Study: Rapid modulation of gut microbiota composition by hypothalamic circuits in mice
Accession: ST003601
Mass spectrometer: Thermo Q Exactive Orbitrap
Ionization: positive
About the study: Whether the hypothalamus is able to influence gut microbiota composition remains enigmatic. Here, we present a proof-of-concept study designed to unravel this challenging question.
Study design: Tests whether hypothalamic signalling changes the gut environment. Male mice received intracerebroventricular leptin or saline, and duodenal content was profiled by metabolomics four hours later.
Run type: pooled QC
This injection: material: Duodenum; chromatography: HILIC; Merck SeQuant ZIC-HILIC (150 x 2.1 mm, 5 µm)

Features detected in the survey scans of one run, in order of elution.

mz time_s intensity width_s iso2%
83.040 402 4.1e5 39 -
302.305 402 4.0e5 13 -
67.042 402 3.3e5 20 -
700.527 402 2.1e5 13 -
298.114 402 1.8e5 13 -
400.269 402 1.6e5 13 -
300.199 402 1.5e5 13 -
796.584 402 1.3e5 17 -
83.049 402 7.7e4 65 -
738.505 402 6.4e4 13 -
83.045 402 5.3e4 111 -
82.065 402 2.8e4 39 -
217.154 405 7.2e5 13 -
533.368 405 4.3e5 16 -
533.359 405 3.1e5 16 -
82.727 405 2.3e5 10 -
442.352 405 2.3e5 13 -
730.536 405 1.7e5 10 -
84.044 405 8.4e4 46 -
532.990 405 5.9e4 16 -
730.572 405 5.5e4 26 -
570.218 405 4.5e4 26 -
68.050 405 3.8e4 245 -
758.602 405 2.4e4 23 -
138.066 405 2.3e4 134 -
480.278 409 9.1e5 20 -
462.266 409 9.0e5 16 -
536.325 409 6.2e5 20 -
358.269 409 5.7e5 10 -
105.070 409 4.2e5 10 -
83.040 409 4.2e5 19 -
440.337 409 3.2e5 13 -
123.100 409 3.0e5 13 -
444.368 409 2.6e5 16 -
133.330 409 1.9e5 20 -
133.580 409 6.3e4 16 -
226.658 409 6.2e4 16 -
61.041 409 2.8e4 46 -
82.048 412 6.0e5 13 -
416.337 412 3.3e5 23 -
533.292 412 3.1e5 13 -
101.071 412 2.0e5 62 -
414.321 412 5.1e4 16 -
83.044 412 5.0e4 42 -
531.310 415 7.9e5 13 -
772.584 415 3.0e5 13 -
302.196 415 2.6e5 13 -
550.352 415 1.8e5 13 -
412.305 415 1.7e5 13 -
144.138 415 1.3e5 23 -
316.223 415 1.3e5 16 -
852.559 415 1.2e5 23 -
388.305 418 7.0e5 13 -
384.274 418 7.0e5 13 -
386.290 418 4.2e5 13 -
593.333 418 3.0e5 10 -
179.118 418 2.3e5 13 -
880.589 418 1.3e5 22 22
216.159 418 1.2e5 19 -
82.053 418 8.0e4 85 -
131.081 418 7.4e4 10 -
199.181 418 6.3e4 68 -
185.165 418 3.0e4 23 -
372.238 422 4.9e5 13 -
83.080 422 4.2e5 59 -
443.322 422 3.8e5 16 -
316.212 422 2.6e5 16 -
475.292 422 1.3e5 13 -
809.581 422 1.3e5 10 -
142.086 422 1.1e5 32 -
206.084 422 8.2e4 13 -
306.279 422 5.5e4 19 -
79.021 422 4.1e4 62 -
239.149 422 4.1e4 16 -
168.077 422 3.8e4 23 -
208.154 422 3.8e4 29 -
170.081 425 7.5e5 19 -
88.039 425 5.3e5 23 -
392.254 425 3.5e5 10 -
358.258 425 3.2e5 13 -
547.305 425 2.8e5 13 -
154.061 425 1.4e5 13 -
244.154 425 1.3e5 13 -
192.159 425 1.0e5 13 -
414.234 425 9.2e4 10 -
489.307 425 6.9e4 26 -
496.272 425 6.9e4 16 -
84.061 425 5.3e4 62 -
113.034 425 5.2e4 59 -
136.076 425 3.6e4 13 -
68.045 425 3.6e4 62 -
538.280 425 3.3e4 22 -
251.185 425 2.6e4 39 -
203.139 428 5.4e5 26 -
549.320 428 5.3e5 13 -
83.040 428 4.1e5 26 -
360.274 428 4.1e5 13 -
100.112 428 3.9e5 19 -
86.060 428 3.4e5 75 -
824.580 428 3.3e5 16 -
